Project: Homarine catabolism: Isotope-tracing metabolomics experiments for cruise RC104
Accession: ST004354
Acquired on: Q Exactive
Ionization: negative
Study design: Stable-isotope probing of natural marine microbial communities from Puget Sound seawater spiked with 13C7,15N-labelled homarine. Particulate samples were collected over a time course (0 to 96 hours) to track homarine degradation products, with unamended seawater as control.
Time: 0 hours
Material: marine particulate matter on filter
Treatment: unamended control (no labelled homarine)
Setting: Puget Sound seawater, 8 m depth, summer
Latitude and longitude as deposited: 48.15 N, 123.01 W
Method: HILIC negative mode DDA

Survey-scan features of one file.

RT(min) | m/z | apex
12.54 | 215.993 | 6.8e4
12.54 | 61.017 | 4.3e4
12.54 | 61.036 | 3.5e4
12.54 | 212.876 | 2.1e4
12.54 | 339.024 | 1.9e4
12.54 | 341.999 | 1.7e4
12.56 | 160.061 | 2.1e4
12.58 | 157.000 | 1.3e4
12.60 | 208.949 | 2.6e4
12.60 | 61.002 | 1.8e4
12.60 | 113.034 | 1.8e4
12.60 | 121.003 | 1.2e4
12.63 | 145.051 | 8.0e4
12.63 | 61.017 | 3.6e4
12.63 | 172.062 | 1.5e4
12.65 | 161.044 | 2.2e4
12.65 | 113.034 | 1.6e4
12.65 | 138.030 | 1.2e4
12.67 | 136.948 | 1.3e4
12.69 | 182.058 | 4.0e4
12.69 | 270.065 | 1.6e4
12.69 | 87.019 | 1.3e4
12.69 | 199.170 | 1.3e4
12.71 | 61.115 | 8.4e4
12.71 | 157.015 | 7.9e4
12.71 | 61.017 | 5.9e4
12.71 | 211.279 | 5.0e4
12.71 | 212.874 | 5.0e4
12.71 | 212.236 | 1.8e4
12.71 | 61.021 | 1.2e4
12.73 | 215.994 | 8.0e4
12.73 | 141.000 | 7.0e4
12.73 | 244.059 | 4.6e4
12.73 | 93.016 | 2.2e4
12.73 | 212.123 | 1.5e4
12.75 | 158.007 | 5.1e4
12.75 | 94.992 | 2.3e4
12.75 | 228.933 | 1.5e4
12.75 | 296.897 | 1.5e4
12.75 | 274.922 | 1.4e4
12.80 | 665.214 | 1.6e4
12.82 | 100.003 | 1.2e4
12.82 | 199.956 | 1.2e4
12.84 | 212.018 | 2.8e4
12.87 | 171.005 | 7.8e4
12.87 | 61.017 | 3.0e4
12.87 | 78.958 | 3.0e4
12.87 | 172.009 | 2.0e4
12.87 | 241.923 | 1.8e4
12.87 | 338.896 | 1.7e4
12.89 | 145.051 | 8.3e4
12.89 | 192.972 | 7.7e4
12.89 | 147.029 | 5.4e4
12.89 | 341.109 | 1.9e4
12.89 | 316.901 | 1.5e4
12.89 | 211.066 | 1.5e4
12.91 | 199.170 | 1.2e4
12.92 | 415.145 | 5.8e4
12.92 | 266.920 | 1.5e4
12.94 | 116.024 | 1.9e4
12.94 | 82.953 | 1.5e4
12.94 | 136.862 | 1.2e4
12.97 | 61.016 | 3.9e4
12.97 | 244.925 | 1.3e4
12.97 | 250.963 | 1.3e4
12.99 | 61.115 | 7.7e4
12.99 | 131.035 | 6.1e4
12.99 | 134.071 | 2.1e4
12.99 | 323.028 | 1.7e4
12.99 | 187.062 | 1.7e4
12.99 | 173.082 | 1.6e4
12.99 | 146.035 | 1.6e4
12.99 | 161.046 | 1.5e4
12.99 | 139.050 | 1.3e4
13.01 | 212.132 | 2.7e4
13.01 | 164.938 | 1.7e4
13.04 | 101.023 | 3.5e4
13.04 | 87.019 | 1.5e4
13.06 | 98.035 | 1.3e4
13.08 | 211.278 | 4.3e4
13.08 | 206.162 | 1.7e4
13.08 | 190.073 | 1.2e4
13.10 | 145.013 | 7.5e4
13.10 | 61.017 | 3.7e4
13.10 | 232.964 | 1.2e4
13.10 | 108.055 | 1.2e4
13.12 | 240.946 | 1.4e4
13.14 | 421.075 | 2.1e4
13.14 | 212.026 | 1.6e4
13.14 | 92.966 | 1.6e4
13.16 | 61.004 | 1.7e4
13.19 | 288.958 | 2.0e4
13.19 | 261.913 | 1.9e4
13.19 | 134.985 | 1.7e4
13.19 | 212.124 | 1.4e4
13.19 | 254.923 | 1.3e4
13.19 | 308.905 | 1.2e4
13.21 | 167.996 | 6.5e4
13.21 | 212.131 | 3.6e4
13.21 | 275.125 | 1.9e4
13.21 | 127.050 | 1.2e4
13.23 | 173.046 | 1.4e4
13.25 | 134.959 | 2.8e4
13.25 | 190.072 | 1.2e4
13.27 | 177.039 | 2.0e4
13.27 | 143.914 | 1.8e4
13.27 | 221.154 | 1.5e4
13.27 | 239.140 | 1.3e4
13.30 | 212.094 | 8.9e4
13.30 | 301.924 | 1.3e4
13.30 | 61.003 | 1.2e4
13.30 | 115.050 | 1.2e4
13.31 | 198.078 | 1.3e4
13.31 | 290.922 | 1.2e4
13.34 | 191.975 | 7.3e4
13.34 | 203.928 | 1.5e4
13.36 | 61.017 | 3.8e4
13.36 | 187.062 | 1.7e4
13.36 | 267.902 | 1.6e4
13.36 | 255.923 | 1.5e4
13.36 | 114.985 | 1.3e4
13.38 | 212.132 | 2.9e4
13.38 | 333.059 | 1.5e4
13.38 | 317.902 | 1.4e4
13.40 | 175.024 | 8.0e4
13.40 | 157.051 | 5.8e4
13.40 | 159.067 | 5.0e4
13.40 | 90.008 | 3.6e4
13.40 | 172.062 | 2.4e4
13.40 | 160.051 | 1.7e4
13.40 | 135.055 | 1.5e4
13.40 | 264.412 | 1.5e4
13.40 | 119.024 | 1.4e4
13.40 | 89.013 | 1.3e4
13.40 | 221.943 | 1.2e4
13.40 | 154.086 | 1.2e4
13.40 | 61.021 | 1.2e4
13.42 | 212.017 | 3.7e4
13.42 | 253.924 | 2.0e4
13.45 | 264.943 | 2.0e4
13.45 | 136.862 | 1.2e4
13.47 | 61.115 | 7.9e4
13.47 | 212.025 | 1.7e4
13.47 | 200.953 | 1.6e4
13.47 | 184.007 | 1.2e4
13.49 | 121.028 | 7.3e4
13.49 | 61.017 | 6.8e4
13.49 | 155.999 | 4.7e4
13.49 | 212.237 | 2.0e4
13.49 | 221.154 | 1.3e4
13.51 | 174.973 | 3.6e4
13.51 | 115.002 | 2.9e4
13.51 | 103.919 | 1.2e4
13.53 | 211.911 | 2.4e4
13.53 | 316.901 | 2.1e4
13.53 | 245.924 | 1.6e4
13.53 | 318.886 | 1.5e4
13.53 | 181.013 | 1.3e4
13.55 | 145.051 | 8.2e4
13.55 | 133.051 | 4.4e4
13.55 | 149.046 | 3.6e4
13.55 | 144.974 | 2.8e4
13.55 | 140.011 | 2.7e4
13.55 | 152.045 | 2.3e4
13.55 | 110.043 | 1.9e4
13.55 | 222.914 | 1.8e4
13.55 | 98.035 | 1.5e4
13.55 | 105.988 | 1.4e4
13.58 | 190.918 | 2.1e4
13.58 | 135.055 | 2.0e4
13.58 | 134.016 | 2.0e4
13.58 | 61.991 | 1.2e4
13.58 | 157.011 | 1.2e4
13.59 | 84.019 | 1.9e4
13.59 | 254.923 | 1.7e4
13.59 | 298.903 | 1.2e4
13.61 | 166.022 | 2.6e4
13.61 | 82.005 | 2.1e4
13.63 | 211.279 | 4.4e4
13.63 | 304.886 | 1.9e4
13.65 | 94.992 | 3.4e4
13.65 | 257.947 | 2.5e4
13.65 | 230.954 | 1.5e4
13.65 | 242.921 | 1.2e4
13.65 | 211.066 | 1.2e4
13.65 | 317.903 | 1.2e4
13.67 | 238.948 | 3.7e4
13.67 | 232.924 | 1.4e4
13.67 | 211.277 | 1.3e4
13.70 | 61.014 | 2.1e4
13.70 | 265.910 | 1.5e4
13.70 | 140.045 | 1.4e4
13.70 | 211.786 | 1.4e4
13.70 | 221.154 | 1.2e4
13.70 | 62.993 | 1.2e4
13.72 | 133.051 | 7.0e4
13.72 | 61.017 | 6.3e4
13.72 | 108.055 | 2.2e4
13.72 | 141.965 | 2.2e4
13.72 | 133.040 | 2.1e4
13.72 | 133.059 | 2.0e4
13.72 | 164.082 | 1.8e4
13.72 | 107.037 | 1.7e4
13.72 | 166.061 | 1.7e4
13.72 | 150.030 | 1.7e4
13.72 | 165.077 | 1.7e4
13.74 | 121.051 | 7.0e4
13.74 | 131.035 | 6.4e4
13.74 | 107.024 | 5.6e4
13.74 | 90.008 | 3.4e4
13.74 | 110.023 | 1.7e4
13.77 | 68.013 | 6.5e4
13.77 | 124.050 | 5.7e4
13.77 | 93.008 | 3.1e4
13.77 | 189.077 | 3.0e4
13.77 | 173.082 | 3.0e4
13.77 | 134.071 | 2.4e4
13.77 | 127.050 | 2.0e4
13.77 | 76.987 | 1.9e4
13.77 | 160.953 | 1.7e4
13.77 | 120.019 | 1.6e4
13.77 | 94.003 | 1.5e4
13.77 | 136.862 | 1.3e4
13.77 | 61.004 | 1.3e4
13.79 | 61.001 | 9.3e4
13.79 | 171.067 | 5.1e4
13.79 | 186.078 | 3.5e4
13.79 | 119.024 | 2.8e4
13.79 | 212.019 | 2.8e4
13.79 | 198.078 | 1.8e4
13.79 | 89.013 | 1.7e4
13.79 | 116.034 | 1.5e4
13.79 | 108.038 | 1.5e4
13.81 | 96.959 | 2.8e4
13.81 | 184.062 | 1.3e4
13.81 | 239.140 | 1.2e4
13.82 | 61.115 | 8.2e4
13.82 | 322.918 | 2.1e4
13.84 | 89.023 | 2.3e4
13.84 | 274.922 | 1.8e4
13.84 | 199.956 | 1.6e4
13.84 | 266.920 | 1.6e4
13.84 | 314.881 | 1.3e4
13.87 | 244.925 | 1.7e4
13.87 | 242.423 | 1.6e4
13.87 | 225.089 | 1.4e4
13.87 | 160.948 | 1.4e4
13.87 | 203.093 | 1.4e4
13.87 | 246.929 | 1.2e4
13.89 | 61.017 | 4.6e4
13.89 | 301.924 | 1.5e4
13.89 | 338.896 | 1.4e4
13.89 | 116.019 | 1.3e4
13.89 | 239.949 | 1.3e4
13.89 | 290.922 | 1.2e4
13.91 | 356.894 | 2.4e4
13.91 | 100.039 | 2.4e4
13.91 | 235.121 | 2.0e4
13.91 | 158.955 | 1.5e4
13.93 | 222.929 | 3.2e4
13.93 | 207.952 | 3.1e4
13.93 | 125.899 | 2.0e4
13.93 | 116.958 | 1.8e4
13.95 | 256.946 | 5.6e4
13.95 | 280.905 | 1.9e4
13.95 | 61.026 | 1.6e4
13.95 | 232.964 | 1.6e4
13.95 | 302.921 | 1.4e4
13.98 | 61.115 | 8.3e4
13.98 | 272.924 | 4.3e4
13.98 | 214.933 | 3.1e4
13.98 | 157.011 | 1.3e4
14.00 | 188.953 | 4.8e4
14.00 | 211.278 | 3.5e4
14.00 | 146.024 | 2.7e4
14.00 | 274.909 | 2.4e4
14.00 | 273.925 | 1.5e4
14.00 | 69.008 | 1.3e4
14.02 | 198.955 | 4.5e4
14.02 | 142.962 | 2.3e4
14.02 | 129.091 | 2.1e4
14.02 | 267.902 | 1.7e4
14.02 | 241.011 | 1.5e4
14.04 | 241.923 | 2.1e4
14.04 | 340.916 | 2.1e4
14.04 | 95.975 | 1.6e4
14.06 | 174.940 | 3.4e4
14.06 | 94.028 | 2.1e4
14.06 | 242.921 | 1.7e4
14.06 | 125.899 | 1.5e4
14.06 | 221.154 | 1.4e4
14.08 | 194.969 | 1.4e4
14.08 | 296.897 | 1.3e4
14.08 | 220.916 | 1.2e4
14.10 | 173.977 | 3.1e4
14.10 | 263.912 | 2.0e4
14.10 | 89.013 | 1.7e4
14.10 | 139.050 | 1.7e4
14.10 | 275.891 | 1.6e4
14.10 | 114.985 | 1.3e4
14.10 | 157.011 | 1.2e4
14.12 | 150.958 | 3.8e4
14.12 | 61.016 | 3.6e4
14.12 | 122.966 | 1.6e4
14.12 | 212.026 | 1.6e4
14.12 | 275.907 | 1.5e4
14.15 | 61.115 | 6.7e4
14.15 | 208.949 | 3.7e4
14.15 | 104.024 | 2.3e4
14.15 | 190.073 | 2.0e4
14.15 | 156.938 | 1.9e4
14.15 | 201.077 | 1.7e4
14.15 | 94.003 | 1.6e4
14.15 | 231.968 | 1.2e4
14.17 | 61.017 | 3.5e4
14.17 | 258.944 | 2.8e4
14.17 | 262.901 | 2.1e4
14.17 | 193.972 | 2.1e4
14.17 | 298.903 | 1.5e4
14.17 | 134.985 | 1.3e4
14.19 | 180.957 | 4.9e4
14.19 | 101.059 | 4.4e4
14.19 | 253.902 | 1.6e4
14.19 | 222.914 | 1.4e4
14.19 | 242.423 | 1.3e4
14.21 | 173.046 | 2.3e4
14.21 | 110.023 | 2.0e4
14.21 | 254.912 | 1.9e4
14.21 | 135.066 | 1.5e4
14.21 | 290.922 | 1.5e4
14.23 | 131.035 | 7.3e4
14.23 | 95.024 | 6.4e4
14.23 | 157.051 | 5.1e4
14.23 | 146.071 | 2.6e4
14.23 | 149.008 | 2.3e4
14.23 | 187.062 | 1.7e4
14.23 | 265.910 | 1.7e4
14.23 | 158.046 | 1.6e4
14.23 | 98.035 | 1.6e4
14.23 | 95.060 | 1.3e4
14.25 | 61.115 | 7.7e4
14.25 | 212.874 | 4.0e4
14.25 | 133.059 | 1.8e4
14.25 | 184.062 | 1.6e4
14.25 | 146.054 | 1.4e4
14.25 | 120.019 | 1.4e4
14.25 | 150.030 | 1.4e4
14.28 | 94.992 | 4.4e4
14.28 | 211.278 | 4.3e4
14.28 | 212.123 | 1.6e4
14.28 | 254.923 | 1.3e4
14.28 | 125.899 | 1.2e4
14.29 | 230.967 | 2.7e4
14.29 | 61.036 | 2.1e4
14.29 | 107.037 | 1.5e4
14.29 | 151.061 | 1.5e4
14.29 | 232.924 | 1.3e4
14.29 | 99.055 | 1.2e4
14.31 | 156.942 | 6.7e4
14.31 | 95.979 | 5.6e4
14.31 | 138.066 | 4.2e4
14.31 | 61.002 | 4.1e4
14.31 | 290.955 | 1.8e4
14.31 | 164.045 | 1.5e4
14.31 | 264.928 | 1.2e4
14.34 | 122.035 | 9.2e4
14.34 | 107.024 | 6.8e4
14.34 | 110.035 | 6.3e4
14.34 | 150.066 | 6.3e4
14.34 | 159.067 | 4.5e4
14.34 | 121.039 | 4.5e4
14.34 | 175.062 | 4.3e4
14.34 | 96.055 | 3.1e4
14.34 | 96.008 | 2.8e4
14.34 | 138.030 | 2.2e4
14.34 | 166.061 | 2.1e4
14.34 | 216.088 | 2.0e4
14.34 | 140.045 | 1.9e4
14.34 | 104.024 | 1.8e4
14.34 | 112.039 | 1.6e4
14.34 | 135.030 | 1.4e4
14.34 | 284.267 | 1.3e4
14.34 | 156.056 | 1.2e4
14.34 | 188.057 | 1.2e4
14.34 | 244.925 | 1.2e4
14.36 | 130.040 | 7.2e4
14.36 | 137.034 | 3.2e4
14.36 | 123.019 | 2.0e4
14.36 | 174.066 | 1.8e4
14.36 | 232.964 | 1.5e4
14.36 | 76.987 | 1.3e4
14.36 | 211.066 | 1.2e4
14.38 | 94.963 | 3.4e4
14.38 | 203.928 | 1.3e4
14.40 | 63.991 | 1.6e4
14.40 | 157.011 | 1.4e4
14.42 | 208.949 | 2.7e4
14.42 | 184.007 | 1.3e4
14.46 | 176.932 | 7.8e4
14.46 | 210.907 | 5.0e4
